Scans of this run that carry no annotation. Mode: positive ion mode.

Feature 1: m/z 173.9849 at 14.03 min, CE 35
47.5751 65
50.7039 53
50.7245 100
50.7258 84
51.8691 54
54.7112 55
62.5965 75
86.0963 60
86.6211 54
91.1789 66
102.4210 60
119.2940 65
135.8423 75
140.4655 61

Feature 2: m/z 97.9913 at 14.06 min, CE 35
42.0338 99
56.0493 92
56.9647 100
57.0447 89
66.0639 76
68.9870 76
81.9392 76

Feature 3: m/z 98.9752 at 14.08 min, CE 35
41.9143 23
43.0177 100
57.0333 27
71.0601 27

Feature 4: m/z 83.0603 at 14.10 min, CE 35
42.0337 100

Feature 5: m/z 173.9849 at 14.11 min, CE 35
43.6120 46
44.8386 45
48.6164 45
50.7253 100
57.8040 51
67.3104 46
71.8120 45
72.9371 51
83.4398 53

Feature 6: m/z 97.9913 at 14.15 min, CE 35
42.0337 77
56.0494 100
56.9647 79
73.9385 72

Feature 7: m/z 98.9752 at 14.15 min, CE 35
43.0177 100
44.9926 33
46.9522 29
56.9646 45
60.9793 31
71.0601 33

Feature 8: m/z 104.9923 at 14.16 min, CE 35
64.0155 100
72.9145 24
75.0083 24
95.0489 47

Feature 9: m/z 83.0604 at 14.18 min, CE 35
42.0337 100

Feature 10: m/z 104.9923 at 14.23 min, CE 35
50.7254 85
56.4082 45
57.1530 42
64.0156 100
68.7180 48
91.8492 45
95.0488 99

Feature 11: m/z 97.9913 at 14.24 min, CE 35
45.9899 71
56.0493 100
59.9288 52
69.9401 58
70.0650 53
75.9287 61
89.9156 54

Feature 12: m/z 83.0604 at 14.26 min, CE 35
42.0337 100

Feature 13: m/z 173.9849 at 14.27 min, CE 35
52.3948 59
59.8791 64
75.9397 63
77.6507 60
149.5979 77
149.6088 100
149.6199 67
149.6333 73
163.8680 58
170.8856 67

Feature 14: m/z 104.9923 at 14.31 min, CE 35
51.0228 77
57.9006 65
60.0831 63
64.0157 100

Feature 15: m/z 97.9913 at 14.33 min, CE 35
50.9101 59
51.9144 49
56.0494 100

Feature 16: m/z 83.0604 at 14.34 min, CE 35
42.0337 100
83.0601 1

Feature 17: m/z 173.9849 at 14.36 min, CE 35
49.0498 100
53.0290 82
67.0463 78
70.9578 88

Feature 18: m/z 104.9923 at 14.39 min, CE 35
43.5829 29
47.2305 32
49.6663 28
59.2139 33
59.7170 29
60.8194 29
64.0156 100
68.9169 29
69.7886 32
74.8696 28
84.5810 28
89.8181 28
95.0489 67

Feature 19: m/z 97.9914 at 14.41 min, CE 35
45.9668 51
56.0493 100
56.9647 92
57.0445 53
81.0447 50

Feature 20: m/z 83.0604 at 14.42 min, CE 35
42.0337 100

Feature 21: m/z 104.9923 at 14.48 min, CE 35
41.3429 35
47.5398 38
49.7263 36
50.7251 90
53.1691 31
57.4483 33
57.6497 34
64.0156 100
67.1933 40
67.7826 37
95.0490 82
97.1404 32

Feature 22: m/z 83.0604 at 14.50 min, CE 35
42.0337 100
83.0602 1

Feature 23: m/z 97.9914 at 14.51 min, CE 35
42.0337 100
56.0494 100
56.9646 66
82.0975 64

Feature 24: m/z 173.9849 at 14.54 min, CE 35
43.2445 67
46.5112 60
54.7200 59
55.6940 61
71.2559 66
78.0849 71
83.3052 73
99.6089 86
103.5676 66
149.6000 65
149.6122 87
149.6236 99
149.6344 100

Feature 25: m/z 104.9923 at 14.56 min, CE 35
40.5990 28
50.0027 29
55.2127 28
59.5662 26
64.0155 100
95.0490 65

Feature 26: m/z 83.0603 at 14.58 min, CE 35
42.0337 100
83.0601 1

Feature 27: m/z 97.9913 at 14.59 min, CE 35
47.6013 75
60.4957 66
61.2613 70
63.1171 100
63.5530 68
66.7174 87
81.4391 85
92.7027 84
96.0867 72

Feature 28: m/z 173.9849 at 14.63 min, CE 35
50.0109 85
86.0605 83
86.0960 82
103.9906 100

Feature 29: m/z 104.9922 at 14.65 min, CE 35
50.0296 34
64.0156 100
77.0385 59
86.8944 36
95.0489 92

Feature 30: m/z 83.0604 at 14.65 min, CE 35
42.0337 100
83.0601 1

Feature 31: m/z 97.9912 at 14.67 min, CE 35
42.0337 81
56.0493 100
70.0650 74

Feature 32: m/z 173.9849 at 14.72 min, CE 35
41.4044 46
42.7224 47
44.0098 44
45.2799 49
50.1923 49
54.2938 51
65.3097 62
71.6744 48
74.3187 53
79.3460 45
120.3047 49
126.0905 55
149.5987 68
149.6071 76
149.6218 100
149.6333 54
149.6435 49
165.0228 51

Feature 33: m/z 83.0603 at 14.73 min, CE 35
42.0337 100

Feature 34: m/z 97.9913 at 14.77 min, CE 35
56.0494 100
76.9255 80
96.0520 94

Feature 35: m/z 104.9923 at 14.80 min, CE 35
62.8935 36
64.0157 100
95.0490 58

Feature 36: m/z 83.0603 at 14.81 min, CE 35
42.0337 100
83.0601 1

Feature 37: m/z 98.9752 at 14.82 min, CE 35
43.0177 100
46.9088 17
47.9610 15

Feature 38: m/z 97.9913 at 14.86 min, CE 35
42.0337 53
56.0493 100
70.0650 42

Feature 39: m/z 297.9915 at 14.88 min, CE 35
59.0603 49
73.0283 53
87.0438 51
87.8634 55
98.8925 50
98.9752 100
116.9857 94
136.9312 66
193.2227 49
199.1509 51
200.0313 50
219.1710 45
229.2687 54

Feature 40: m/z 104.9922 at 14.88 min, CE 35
64.0157 82
77.0383 64
95.0490 100

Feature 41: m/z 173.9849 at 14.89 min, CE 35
44.0494 100
47.0485 91
88.1022 65
146.1537 75

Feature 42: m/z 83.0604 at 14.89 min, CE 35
42.0337 100

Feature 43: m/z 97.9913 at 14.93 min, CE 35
42.0337 69
44.9585 68
56.0494 100
56.9646 78
70.0650 69

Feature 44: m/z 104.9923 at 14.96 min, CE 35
60.9700 28
64.0156 100
86.1217 28
95.0488 91

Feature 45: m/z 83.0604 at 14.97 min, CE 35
42.0337 100

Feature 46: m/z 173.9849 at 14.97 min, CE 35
52.9656 91
53.9775 100
65.0640 93
133.1360 96

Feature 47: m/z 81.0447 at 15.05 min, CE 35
42.0337 100

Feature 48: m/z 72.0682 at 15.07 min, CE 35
42.0337 100
43.0415 33
44.0494 16
50.7254 4
53.0384 4
53.1827 2
55.0541 96
56.0493 15
57.0571 63
60.3857 2
61.4541 2

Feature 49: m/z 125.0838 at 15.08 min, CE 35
42.0337 100
43.0308 6
43.0371 41
56.0493 2
83.0602 2
84.0443 1
84.0637 1
125.0835 4

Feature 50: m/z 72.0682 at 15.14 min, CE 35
41.1058 2
42.0337 89
43.0178 5
43.0415 29
44.0493 17
48.8110 2
50.7245 2
53.0385 3
54.0337 2
55.0541 100
56.0493 14
57.0571 59
59.6991 1

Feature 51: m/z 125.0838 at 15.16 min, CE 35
42.0337 100
43.0307 6
43.0371 40
54.9375 1
83.0602 2

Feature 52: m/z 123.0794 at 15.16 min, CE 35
41.0260 8
42.0337 100
51.9853 7
82.0523 25
123.0789 12

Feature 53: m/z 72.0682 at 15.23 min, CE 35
42.0337 79
43.0177 5
43.0415 23
44.0493 24
46.6486 2
53.0385 4
54.0336 2
55.0177 3
55.0540 100
56.0493 16
57.0571 64
60.3381 2
65.3154 2
67.6235 2
68.7980 2

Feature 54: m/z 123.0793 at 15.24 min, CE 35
41.0259 13
42.0337 100
67.0146 4
82.0524 19
123.0791 5

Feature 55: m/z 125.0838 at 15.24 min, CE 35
42.0337 100
43.0308 6
43.0371 37
50.0082 4
59.9895 4
67.0168 4
81.9576 3
83.0602 4

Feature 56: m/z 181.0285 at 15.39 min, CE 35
42.2585 44
42.7217 45
43.6039 43
46.7775 46
47.1222 47
49.0468 45
50.2533 53
50.7249 100
54.9152 44
60.6600 54
61.3144 48
67.4730 49
87.3177 51
87.5512 51
100.9842 45
116.7365 50

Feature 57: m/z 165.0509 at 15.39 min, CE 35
47.7332 79
50.7256 100
72.7087 73
96.7448 80
116.4090 82
135.5104 71

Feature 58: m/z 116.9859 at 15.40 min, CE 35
46.7969 66
51.4317 66
54.8493 70
66.1332 70
83.1095 72
92.6601 100

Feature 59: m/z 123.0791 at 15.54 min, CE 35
63.5859 94
65.6774 100
71.9014 99

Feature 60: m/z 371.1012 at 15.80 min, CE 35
56.7131 81
62.1556 100
65.8721 94
66.3351 91
79.7159 81
81.3472 80
94.7668 98
97.2136 79
113.4595 90
114.4637 86
115.7695 91
124.8189 80
187.7840 81
194.3916 88
216.7011 83
263.6945 91
266.3332 96
281.4682 90

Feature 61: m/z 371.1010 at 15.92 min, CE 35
83.8696 96
101.8608 78
123.0691 79
177.2173 100
272.1635 84
353.1184 100

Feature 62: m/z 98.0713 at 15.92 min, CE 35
50.7249 100
53.5749 90
55.4773 78
56.4314 73
56.8335 95
68.1530 87
75.0013 75
75.3213 83

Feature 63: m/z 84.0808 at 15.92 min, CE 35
41.4148 89
45.8145 85
50.7254 100
61.4081 80
64.9971 83
67.1460 77
76.7621 85

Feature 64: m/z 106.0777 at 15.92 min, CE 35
41.4589 79
50.2131 78
50.2940 93
56.9643 88
67.3995 78
69.3040 85
74.3073 100
79.0622 85
88.9715 94
92.1576 86
102.2571 95

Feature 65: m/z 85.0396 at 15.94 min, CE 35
50.7248 100
52.1008 57
52.1997 56
65.3283 64
78.3090 54
81.2628 67
83.4603 60

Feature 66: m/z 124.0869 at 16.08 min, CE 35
40.4802 86
42.8573 89
53.7637 100
58.8971 94
59.8406 86
69.5561 92
82.6480 87
84.7400 88
88.4547 85
102.0863 89

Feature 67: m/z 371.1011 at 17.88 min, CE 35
94.9084 90
265.2274 80
280.2725 92
310.7501 87
336.6530 100

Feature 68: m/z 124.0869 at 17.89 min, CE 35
40.8915 80
42.4746 88
42.5412 86
46.6177 86
50.9458 99
53.6895 76
54.3904 83
54.5550 78
55.8459 79
59.3138 81
75.5946 93
77.6809 100
82.7919 81
86.0453 80
93.6084 82
121.7404 86

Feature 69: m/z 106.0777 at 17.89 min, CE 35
40.3419 62
41.7547 64
42.6245 68
43.6084 66
44.1452 71
45.2334 62
47.8789 64
49.9954 69
50.7249 100
50.7729 76
68.3803 79
94.1371 72

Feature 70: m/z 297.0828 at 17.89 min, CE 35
62.0866 90
75.0139 89
157.0889 100
254.8089 100

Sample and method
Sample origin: Homo sapiens
MS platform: Thermo Orbitrap Fusion Lumos Tribrid
Study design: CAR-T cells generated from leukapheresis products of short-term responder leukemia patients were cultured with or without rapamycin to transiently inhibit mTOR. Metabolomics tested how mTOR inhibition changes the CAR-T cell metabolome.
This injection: material: CAR-T cells; method: HILIC positive mode; health: leukemia, short-term responder to CD19 CAR T therapy; treatment: rapamycin (mTOR inhibitor); outcome: Short term responders
Dataset: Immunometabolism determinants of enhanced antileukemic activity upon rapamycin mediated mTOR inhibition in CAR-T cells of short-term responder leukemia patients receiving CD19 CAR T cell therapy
